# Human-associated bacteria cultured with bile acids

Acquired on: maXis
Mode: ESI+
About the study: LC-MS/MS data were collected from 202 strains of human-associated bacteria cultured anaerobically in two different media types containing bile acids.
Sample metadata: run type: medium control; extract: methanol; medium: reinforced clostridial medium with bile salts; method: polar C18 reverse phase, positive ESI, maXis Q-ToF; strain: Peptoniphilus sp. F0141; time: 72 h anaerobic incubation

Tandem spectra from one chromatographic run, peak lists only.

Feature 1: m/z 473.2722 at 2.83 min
86.077 = 21
87.081 = 3
110.052 = 5
120.064 = 12
183.137 = 9
217.123 = 44
218.125 = 8
229.107 = 3
229.144 = 100
230.150 = 16
245.121 = 11
263.130 = 5
376.219 = 5

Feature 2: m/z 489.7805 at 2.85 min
86.077 = 30
120.066 = 5
136.059 = 7
173.115 = 42
198.110 = 8
201.110 = 7
213.115 = 8
226.108 = 24
229.143 = 100
230.145 = 7
243.093 = 6
243.128 = 5
263.134 = 6
323.130 = 6
326.200 = 54
327.203 = 11
340.153 = 44
341.156 = 11
425.245 = 14
437.216 = 7
453.241 = 30
454.243 = 7

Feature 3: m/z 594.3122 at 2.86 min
86.077 = 19
101.053 = 8
120.062 = 7
136.060 = 8
245.103 = 100
246.107 = 17
263.127 = 6
279.163 = 9
307.160 = 12
317.137 = 9
325.166 = 7
337.216 = 6
342.176 = 24
343.179 = 9
427.267 = 5
455.260 = 22
456.261 = 8
472.283 = 5
486.268 = 5
555.330 = 8
583.325 = 27
584.332 = 13

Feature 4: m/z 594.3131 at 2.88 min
86.077 = 15
101.053 = 8
120.065 = 7
215.125 = 4
229.143 = 6
245.103 = 100
246.106 = 9
279.160 = 6
307.157 = 7
317.137 = 4
325.171 = 4
337.218 = 5
342.175 = 18
343.178 = 3
355.160 = 4
427.267 = 5
455.262 = 18
456.263 = 4
472.286 = 8
555.328 = 6
583.323 = 28
584.325 = 11

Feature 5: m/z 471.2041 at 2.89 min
84.026 = 7
86.077 = 19
116.054 = 17
120.064 = 24
129.051 = 9
139.068 = 8
157.084 = 7
159.064 = 19
167.067 = 12
171.063 = 26
183.139 = 13
185.078 = 12
189.074 = 24
212.090 = 10
217.071 = 29
217.126 = 17
229.144 = 100
230.147 = 13
288.113 = 14
382.129 = 18
457.679 = 7
458.178 = 7

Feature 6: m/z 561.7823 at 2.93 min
86.078 = 8
120.064 = 10
129.086 = 5
136.060 = 100
137.063 = 5
217.122 = 59
218.125 = 6
230.102 = 11
235.134 = 48
236.138 = 10
245.119 = 18
263.131 = 15
264.133 = 5
360.188 = 4
422.204 = 4
430.713 = 21
431.216 = 11
431.718 = 5
502.261 = 5
512.249 = 5
519.256 = 4
528.297 = 4

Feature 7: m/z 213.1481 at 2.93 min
84.060 = 22
84.940 = 4
86.076 = 27
97.045 = 4
98.046 = 4
98.076 = 3
100.059 = 8
112.057 = 11
113.017 = 5
114.077 = 12
120.008 = 4
138.115 = 5
140.127 = 100
141.130 = 6
166.110 = 8
168.127 = 10
170.092 = 5
185.150 = 7
186.159 = 5
191.080 = 4
211.126 = 3
213.148 = 20

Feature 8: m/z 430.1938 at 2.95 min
86.077 = 9
132.087 = 6
198.073 = 6
199.169 = 7
211.131 = 4
216.109 = 4
226.111 = 4
260.129 = 4
261.106 = 5
287.151 = 5
310.154 = 18
316.137 = 8
330.130 = 4
380.658 = 100
381.159 = 27
381.657 = 10
383.191 = 5
393.109 = 4
399.199 = 5
407.186 = 4
423.186 = 9
430.195 = 29

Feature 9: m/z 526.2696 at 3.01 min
120.064 = 13
127.070 = 17
136.059 = 12
155.067 = 25
171.138 = 14
183.135 = 8
199.131 = 13
217.120 = 24
229.145 = 100
230.147 = 15
245.116 = 16
286.170 = 16
313.144 = 13
341.146 = 21
343.158 = 24
371.152 = 23
376.675 = 8
383.224 = 27
399.197 = 40
425.204 = 33
438.199 = 9
474.738 = 8

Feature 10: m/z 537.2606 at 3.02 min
81.012 = 41
84.025 = 40
84.059 = 70
86.077 = 100
136.062 = 74
182.109 = 39
201.110 = 44
215.124 = 86
216.110 = 82
229.149 = 79
311.170 = 33
313.147 = 83
314.147 = 76
315.162 = 88
343.155 = 60
352.185 = 46
361.164 = 54
422.115 = 33
495.236 = 89
495.732 = 62
510.750 = 59
519.748 = 58

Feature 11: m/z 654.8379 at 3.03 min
86.042 = 37
86.077 = 100
129.085 = 60
198.099 = 59
216.115 = 44
217.122 = 39
234.121 = 40
244.120 = 76
249.149 = 72
277.144 = 62
297.171 = 82
307.155 = 46
316.174 = 33
325.171 = 35
360.185 = 52
440.245 = 35
474.747 = 79
475.242 = 84
495.225 = 35
499.300 = 34
627.820 = 40
628.318 = 41

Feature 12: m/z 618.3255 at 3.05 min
86.077 = 68
110.054 = 45
129.085 = 21
136.059 = 100
141.089 = 17
185.152 = 95
213.071 = 16
213.147 = 73
217.121 = 32
230.103 = 41
233.115 = 30
245.112 = 17
261.112 = 27
341.177 = 28
376.213 = 27
430.712 = 27
431.205 = 18
477.990 = 25
512.240 = 39
540.000 = 38
599.279 = 19
616.310 = 44

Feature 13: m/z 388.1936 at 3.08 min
171.136 = 100
172.141 = 13
177.087 = 18
199.132 = 15
249.097 = 14
297.135 = 36
311.131 = 19
320.139 = 28
345.664 = 15
346.668 = 13
348.082 = 14
351.658 = 12
359.658 = 17
360.159 = 18
361.652 = 22
368.670 = 52
369.168 = 27
369.669 = 24
375.653 = 18
384.663 = 34
388.189 = 14

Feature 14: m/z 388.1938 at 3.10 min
120.064 = 26
136.060 = 15
171.135 = 100
172.136 = 15
177.089 = 15
199.095 = 10
199.131 = 18
297.134 = 16
311.129 = 12
345.666 = 16
346.161 = 10
359.171 = 11
360.664 = 14
361.659 = 20
368.667 = 74
369.165 = 20
369.670 = 20
370.138 = 12
370.168 = 10
370.671 = 11
384.667 = 18
385.163 = 16

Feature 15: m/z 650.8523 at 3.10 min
133.045 = 7
173.117 = 11
183.135 = 10
201.111 = 32
213.076 = 6
230.103 = 100
231.105 = 16
235.134 = 4
244.121 = 16
252.122 = 5
261.115 = 5
300.182 = 28
301.185 = 8
337.217 = 21
365.212 = 16
366.217 = 6
435.255 = 5
463.256 = 6
594.323 = 12
595.325 = 5
609.341 = 8
610.344 = 4

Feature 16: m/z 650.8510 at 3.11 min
120.063 = 7
127.071 = 6
136.061 = 5
155.065 = 7
173.113 = 12
183.136 = 7
201.110 = 24
213.076 = 7
217.122 = 6
218.123 = 5
230.102 = 100
231.105 = 15
244.120 = 5
300.184 = 22
337.216 = 14
365.213 = 21
366.217 = 4
399.201 = 7
463.254 = 5
594.323 = 16
595.328 = 7
609.338 = 11

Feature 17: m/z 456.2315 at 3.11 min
86.079 = 4
110.054 = 4
120.064 = 8
136.059 = 100
137.064 = 19
199.094 = 4
215.127 = 3
219.137 = 6
229.105 = 7
229.146 = 4
235.134 = 35
245.119 = 4
247.127 = 3
263.128 = 5
292.118 = 5
325.169 = 4
325.666 = 4
359.201 = 3
384.219 = 4
405.209 = 5
406.210 = 5
439.189 = 6

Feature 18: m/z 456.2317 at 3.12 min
91.034 = 7
120.063 = 8
136.060 = 100
137.063 = 13
155.066 = 6
199.092 = 4
217.127 = 5
219.138 = 4
229.141 = 5
235.133 = 28
236.135 = 6
247.137 = 4
263.132 = 4
270.137 = 3
325.160 = 8
383.246 = 4
393.187 = 4
405.207 = 11
407.174 = 3
439.192 = 11

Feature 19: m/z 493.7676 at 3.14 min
86.077 = 13
116.054 = 100
124.102 = 11
129.088 = 13
136.059 = 42
155.068 = 11
183.137 = 46
212.124 = 11
217.123 = 18
229.145 = 27
235.132 = 28
236.137 = 17
245.120 = 30
246.122 = 27
252.126 = 18
337.215 = 57
338.213 = 12
347.685 = 12
365.212 = 33
399.199 = 17
408.179 = 12
480.273 = 15

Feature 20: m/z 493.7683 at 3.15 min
86.078 = 16
110.052 = 8
116.053 = 100
117.057 = 14
120.065 = 25
136.061 = 52
155.066 = 24
183.139 = 20
185.155 = 8
201.123 = 12
213.156 = 10
217.122 = 36
235.131 = 26
245.117 = 14
252.125 = 17
315.169 = 8
337.217 = 49
365.207 = 14
366.212 = 13
393.057 = 9
399.203 = 37
485.299 = 9

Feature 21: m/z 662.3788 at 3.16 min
86.076 = 35
101.052 = 11
120.062 = 27
129.083 = 16
136.059 = 25
148.044 = 17
173.117 = 11
174.118 = 11
199.095 = 30
201.114 = 20
244.118 = 14
245.105 = 100
261.145 = 11
297.181 = 15
314.180 = 12
343.175 = 11
397.240 = 34
398.240 = 14
427.268 = 16
455.255 = 13
496.325 = 15
538.256 = 13

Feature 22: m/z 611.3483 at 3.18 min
86.077 = 9
120.065 = 11
129.088 = 4
131.101 = 3
169.119 = 12
171.063 = 4
197.116 = 15
229.141 = 3
245.103 = 100
246.105 = 8
296.191 = 21
297.197 = 9
342.176 = 13
355.154 = 5
367.269 = 4
395.262 = 11
427.280 = 4
455.260 = 12
492.315 = 6
555.334 = 4
583.323 = 15
584.331 = 4

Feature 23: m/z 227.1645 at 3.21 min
83.065 = 4
86.077 = 100
87.080 = 9
92.998 = 3
95.068 = 10
112.095 = 8
114.075 = 13
115.079 = 5
126.075 = 5
130.989 = 5
143.105 = 6
153.083 = 3
154.144 = 50
178.990 = 4
179.105 = 4
182.141 = 11
183.143 = 3
185.060 = 3
199.164 = 11
200.936 = 4
225.102 = 4
227.164 = 3

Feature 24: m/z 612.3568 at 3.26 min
86.075 = 25
120.064 = 26
171.134 = 53
199.093 = 15
199.133 = 100
200.135 = 13
217.125 = 16
227.092 = 34
229.106 = 17
243.146 = 14
245.106 = 81
246.111 = 25
295.174 = 12
296.191 = 28
342.175 = 25
344.177 = 73
356.133 = 15
455.260 = 21
472.290 = 27
473.300 = 12
583.321 = 83
584.331 = 25

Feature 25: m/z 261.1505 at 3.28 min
86.077 = 11
91.037 = 3
94.055 = 3
103.036 = 12
104.041 = 4
105.052 = 12
113.017 = 12
114.023 = 3
114.073 = 11
120.064 = 100
121.067 = 5
130.055 = 3
131.033 = 4
132.065 = 5
188.131 = 24
216.130 = 10
233.156 = 5
234.158 = 5

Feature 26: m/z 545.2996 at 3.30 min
86.074 = 11
120.063 = 11
129.085 = 13
136.060 = 22
155.069 = 13
173.113 = 100
183.136 = 19
201.110 = 93
217.124 = 44
229.144 = 99
230.143 = 15
245.124 = 12
263.128 = 18
279.122 = 14
286.172 = 21
300.182 = 46
301.183 = 16
325.145 = 23
337.214 = 14
383.224 = 62
399.190 = 16
530.292 = 17

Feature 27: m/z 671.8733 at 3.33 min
84.025 = 19
84.061 = 14
86.079 = 29
102.036 = 10
110.053 = 19
129.086 = 19
169.120 = 54
170.123 = 11
197.115 = 71
227.090 = 10
229.144 = 14
296.190 = 100
297.192 = 15
318.149 = 10
341.178 = 14
344.172 = 12
367.259 = 15
395.255 = 17
474.737 = 24
661.332 = 11
670.363 = 11
671.872 = 33

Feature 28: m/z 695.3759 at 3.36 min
86.078 = 34
115.066 = 19
133.044 = 17
173.114 = 24
200.127 = 49
217.110 = 17
226.106 = 17
228.124 = 19
229.142 = 14
245.103 = 100
247.121 = 18
308.189 = 15
340.158 = 15
360.186 = 32
361.192 = 16
455.265 = 17
486.267 = 16
531.796 = 16
555.350 = 15
581.340 = 14
583.316 = 24
627.991 = 17

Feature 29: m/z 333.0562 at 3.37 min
85.032 = 17
101.036 = 8
109.048 = 10
130.051 = 100
146.036 = 9
167.066 = 10
173.126 = 11
177.036 = 12
188.068 = 17
212.074 = 10
218.044 = 9
218.887 = 10
233.930 = 14
238.857 = 13
253.040 = 12
278.877 = 11
279.939 = 10
285.101 = 9
303.113 = 10
313.101 = 23
330.948 = 10
333.055 = 82

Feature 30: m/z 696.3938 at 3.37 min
86.077 = 12
183.098 = 9
200.128 = 30
215.126 = 8
217.125 = 8
228.126 = 19
229.147 = 8
245.104 = 100
246.107 = 13
342.176 = 28
427.263 = 9
455.265 = 10
456.266 = 11
467.269 = 8
486.272 = 10
555.326 = 11
583.326 = 46
594.356 = 9
628.677 = 8
638.355 = 21
639.360 = 10
659.102 = 8
